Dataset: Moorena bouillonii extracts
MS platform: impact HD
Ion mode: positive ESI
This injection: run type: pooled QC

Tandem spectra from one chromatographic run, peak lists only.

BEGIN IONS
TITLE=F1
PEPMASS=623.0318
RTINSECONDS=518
125.9670 40
269.9234 43
287.9362 40
289.9311 53
331.9442 72
351.9547 56
393.9633 185
413.9693 133
415.9652 83
455.9851 178
457.9746 57
475.9904 173
477.9861 309
478.9856 45
540.0034 762
541.0049 109
558.0143 239
623.0306 999
END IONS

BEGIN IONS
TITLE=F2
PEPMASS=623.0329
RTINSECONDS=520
269.9255 64
274.9208 51
287.9326 45
289.9289 50
290.9174 48
331.9441 125
351.9518 102
353.9494 53
393.9644 256
395.9594 63
413.9707 135
415.9655 112
416.9600 47
455.9834 176
457.9783 78
475.9907 252
477.9862 328
478.9847 45
540.0043 850
541.0075 137
558.0132 321
623.0316 999
END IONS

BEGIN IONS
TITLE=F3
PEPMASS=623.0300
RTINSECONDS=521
269.9236 41
285.9413 37
289.9331 48
290.9136 38
331.9448 94
351.9513 97
352.9330 39
353.9461 54
373.9549 38
393.9630 217
395.9601 39
411.9742 36
413.9730 92
415.9686 93
455.9831 157
457.9752 49
475.9895 167
477.9855 291
540.0032 804
541.0052 108
558.0151 266
623.0317 999
END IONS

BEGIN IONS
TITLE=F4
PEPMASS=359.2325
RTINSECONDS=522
357.2027 53
357.2575 49
359.2324 999
END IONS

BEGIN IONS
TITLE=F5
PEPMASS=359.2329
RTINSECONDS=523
132.9652 41
209.0580 56
357.1836 42
359.2323 999
END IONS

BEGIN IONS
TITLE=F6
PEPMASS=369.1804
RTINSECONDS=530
163.0510 298
179.0483 241
181.0609 510
195.0821 344
197.0596 262
209.0596 503
237.0938 999
325.3177 308
367.1914 453
369.1837 453
END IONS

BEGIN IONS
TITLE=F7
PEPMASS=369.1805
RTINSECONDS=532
123.0139 457
137.0346 393
179.0496 999
181.0629 289
183.0440 320
193.0642 365
223.0768 393
238.1002 212
251.1088 216
279.1462 247
293.1201 228
295.1347 317
367.1984 235
369.1787 390
END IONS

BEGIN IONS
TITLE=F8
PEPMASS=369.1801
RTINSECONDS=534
123.0133 365
179.0465 390
181.0627 575
197.0610 382
223.0783 502
237.0927 999
295.1391 485
367.1750 686
369.1796 360
END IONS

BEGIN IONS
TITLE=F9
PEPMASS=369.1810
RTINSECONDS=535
123.0168 688
137.0330 315
179.0484 540
179.0808 522
181.0626 697
197.0613 518
209.0611 999
223.0797 450
237.0924 423
295.1412 405
311.1815 500
324.3171 639
367.1678 509
369.1779 783
END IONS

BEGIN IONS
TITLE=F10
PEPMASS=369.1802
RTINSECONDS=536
111.0525 327
123.0544 322
165.0570 405
179.0463 534
179.0856 341
181.0617 350
183.0423 893
195.0817 493
203.0875 304
209.0603 516
221.0995 313
237.0934 810
255.1050 414
309.1612 447
311.1328 322
324.3138 364
367.1689 999
367.2039 470
369.1800 322
END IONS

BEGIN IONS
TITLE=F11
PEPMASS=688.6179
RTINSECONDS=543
155.0271 19
169.0438 22
224.1044 11
225.1107 23
309.2102 11
330.3071 22
378.2848 13
406.3177 15
407.3167 12
420.3315 12
436.3313 11
599.5718 25
600.5292 33
601.5290 15
602.5241 15
618.5367 34
620.5385 10
685.4390 162
686.4418 122
686.6140 20
686.6544 26
688.6198 999
END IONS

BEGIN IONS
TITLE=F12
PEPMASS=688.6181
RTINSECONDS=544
104.0323 12
123.0170 8
155.0253 14
168.0371 17
169.0446 29
170.0329 9
171.0434 9
225.1096 10
330.3064 21
406.3176 19
407.3217 9
420.3344 9
599.5740 9
600.5281 45
601.5307 16
603.5299 8
618.5374 26
685.4366 157
685.6614 18
686.4409 119
686.6629 24
688.6179 999
END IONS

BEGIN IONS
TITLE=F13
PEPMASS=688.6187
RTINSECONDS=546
155.0275 12
168.0354 25
169.0452 21
171.0413 14
225.1103 12
330.3080 22
350.2530 12
406.3219 24
420.3306 13
599.5743 14
600.5236 50
601.5284 18
602.5323 20
618.5361 40
619.5366 13
620.5336 14
685.4363 130
685.6125 13
686.4403 146
686.5988 14
686.6627 22
688.6191 999
END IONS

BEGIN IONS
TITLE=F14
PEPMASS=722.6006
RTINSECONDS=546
103.0247 12
104.0339 70
105.0421 87
106.0481 10
155.0267 9
223.0742 12
233.0996 12
258.0906 14
259.0956 13
374.3393 9
599.5836 10
600.5309 44
601.5273 32
602.5333 19
685.4408 120
686.4425 31
719.5861 11
719.6805 12
720.5758 12
720.6257 15
720.6700 18
722.6018 999
END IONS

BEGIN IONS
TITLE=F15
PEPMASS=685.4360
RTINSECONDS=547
104.0322 35
155.0264 31
168.0375 67
169.0458 49
181.0643 27
193.0642 39
197.0590 31
225.1130 47
311.2862 41
330.3088 34
378.2936 38
406.3198 72
599.5749 42
600.5260 104
601.5278 40
618.5381 47
619.5457 46
682.6371 28
682.6924 41
683.3488 31
683.6299 65
685.4371 999
END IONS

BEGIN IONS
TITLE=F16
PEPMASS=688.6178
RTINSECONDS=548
155.0269 18
168.0372 10
169.0441 24
225.1120 15
227.1087 10
294.1898 10
330.3058 13
350.2539 10
352.2694 12
406.3162 28
421.3401 10
599.5745 22
600.5251 35
601.5237 15
602.5358 13
618.5352 18
685.4366 156
685.6700 18
686.4407 102
686.6207 20
686.6639 27
688.6186 999
END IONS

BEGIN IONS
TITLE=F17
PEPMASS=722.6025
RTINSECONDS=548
104.0329 65
105.0408 76
235.0772 9
255.1100 17
259.0978 18
281.1233 8
325.1572 9
386.3778 9
552.3208 8
600.5319 56
601.5281 21
602.5322 15
607.3870 9
685.4353 128
686.4293 27
719.5651 14
719.6573 18
719.7164 9
720.5405 8
720.5855 13
720.6550 18
722.6006 999
END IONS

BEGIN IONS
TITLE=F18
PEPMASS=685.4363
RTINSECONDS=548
104.0331 45
123.0100 29
155.0262 48
168.0348 82
197.0623 37
224.1069 32
225.1124 48
307.1506 32
311.1366 34
330.3049 50
378.2889 32
381.1786 33
407.3196 30
566.5667 29
599.5795 107
600.5230 154
601.5291 33
618.5330 67
682.6583 51
683.6297 117
683.6656 85
685.4379 999
END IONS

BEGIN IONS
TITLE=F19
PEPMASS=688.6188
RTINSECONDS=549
155.0282 15
168.0372 10
169.0432 25
211.0948 10
224.1080 13
225.1117 22
330.3046 29
420.3372 12
422.3396 10
599.5742 15
600.5311 40
601.5394 15
602.5256 13
603.5275 10
618.5402 25
620.5404 13
685.4378 149
685.6620 13
686.4398 113
686.6016 18
686.6611 29
688.6195 999
END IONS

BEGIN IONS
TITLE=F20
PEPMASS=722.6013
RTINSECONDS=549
104.0341 86
105.0413 74
106.0441 10
197.0620 17
259.0972 17
261.0993 11
295.1028 13
295.1375 13
369.1850 10
495.2638 13
599.5740 22
600.5292 58
600.5741 14
601.5263 21
602.5286 39
607.3865 15
685.4366 96
686.4389 21
719.6665 18
720.5840 12
720.6557 16
722.6024 999
END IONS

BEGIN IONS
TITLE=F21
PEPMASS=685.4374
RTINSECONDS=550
104.0313 37
123.0170 29
154.0175 33
155.0257 42
168.0365 62
169.0455 47
179.0487 33
224.1057 51
225.1087 62
255.1070 35
329.1435 28
330.3047 68
352.2668 33
378.2845 67
406.3190 93
420.3359 37
599.5767 55
600.5292 100
601.5228 33
618.5342 104
683.6389 93
685.4367 999
END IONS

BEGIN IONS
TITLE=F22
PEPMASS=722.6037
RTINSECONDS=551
100.0836 9
104.0338 79
105.0417 137
106.0466 27
123.0146 18
137.0315 8
259.0970 16
261.0945 9
454.3278 16
495.2573 12
599.5696 15
600.5284 47
601.5411 19
602.5368 38
603.5279 11
620.5366 11
685.4386 98
686.4360 25
719.6727 15
720.6661 15
720.7284 8
722.6018 999
END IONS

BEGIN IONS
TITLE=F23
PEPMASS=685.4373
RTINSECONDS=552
155.0260 35
168.0391 39
169.0453 65
181.0634 39
195.0841 39
224.1056 48
225.1124 34
235.1156 35
287.0760 32
330.3014 43
341.1444 36
350.2515 53
406.3203 70
420.3388 39
599.5659 62
600.5302 157
600.5779 41
601.5369 37
618.5395 149
683.6157 39
683.6888 61
685.4380 999
END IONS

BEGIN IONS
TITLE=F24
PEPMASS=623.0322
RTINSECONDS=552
269.9232 44
289.9294 70
290.9163 42
311.9362 43
329.9477 46
331.9446 100
349.9567 43
351.9529 90
353.9473 83
393.9614 220
395.9615 59
413.9707 174
415.9659 139
455.9814 182
457.9763 72
475.9903 208
477.9866 363
478.9873 57
540.0038 985
541.0083 102
558.0131 284
623.0317 999
END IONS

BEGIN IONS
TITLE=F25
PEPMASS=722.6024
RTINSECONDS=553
104.0334 69
105.0414 85
123.0152 13
197.0603 14
226.9353 12
259.0974 21
295.1416 11
600.5253 59
601.5378 21
602.5350 21
607.3967 12
685.4377 112
686.4406 23
719.5057 12
719.6868 13
720.4729 12
720.5837 15
720.6910 16
720.7324 12
722.6021 999
END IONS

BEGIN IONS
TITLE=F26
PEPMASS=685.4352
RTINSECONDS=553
123.0143 33
168.0368 31
169.0422 60
176.1220 33
225.1133 55
311.2796 47
330.3082 64
352.2681 48
378.2845 57
406.3176 80
436.3276 31
599.5795 74
600.5215 145
601.5278 46
602.5244 37
618.5466 59
619.5468 39
682.6518 55
682.7076 34
683.6365 39
683.7380 32
685.4399 999
END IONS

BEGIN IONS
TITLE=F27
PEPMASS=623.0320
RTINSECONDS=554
245.9248 37
289.9308 55
329.9486 40
331.9444 95
351.9513 86
353.9463 47
373.9569 44
393.9636 171
413.9700 129
415.9686 131
455.9836 152
457.9810 47
475.9900 198
477.9851 306
478.9854 36
540.0043 852
541.0078 100
558.0154 272
559.0201 47
623.0319 999
END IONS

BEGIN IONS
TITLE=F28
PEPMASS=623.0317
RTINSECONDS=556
289.9297 58
291.9295 35
311.9366 35
329.9497 41
331.9436 103
333.9389 39
351.9510 74
352.9367 37
353.9467 46
373.9570 37
393.9643 209
395.9618 38
413.9700 129
415.9669 130
455.9837 177
457.9804 53
475.9893 192
477.9854 352
540.0045 872
541.0062 97
558.0149 267
623.0317 999
END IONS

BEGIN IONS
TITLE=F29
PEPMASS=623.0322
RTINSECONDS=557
269.9230 38
289.9312 50
291.9268 40
331.9421 112
351.9515 89
353.9464 46
393.9633 157
413.9708 111
415.9680 125
455.9832 152
457.9785 53
475.9903 203
477.9859 272
478.9834 38
540.0040 868
541.0078 111
558.0145 276
559.0195 37
623.0325 999
END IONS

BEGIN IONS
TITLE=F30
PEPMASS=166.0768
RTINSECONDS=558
83.0288 95
107.0325 141
123.0642 108
124.0611 999
125.0462 91
148.0624 89
164.0956 44
166.0744 49
END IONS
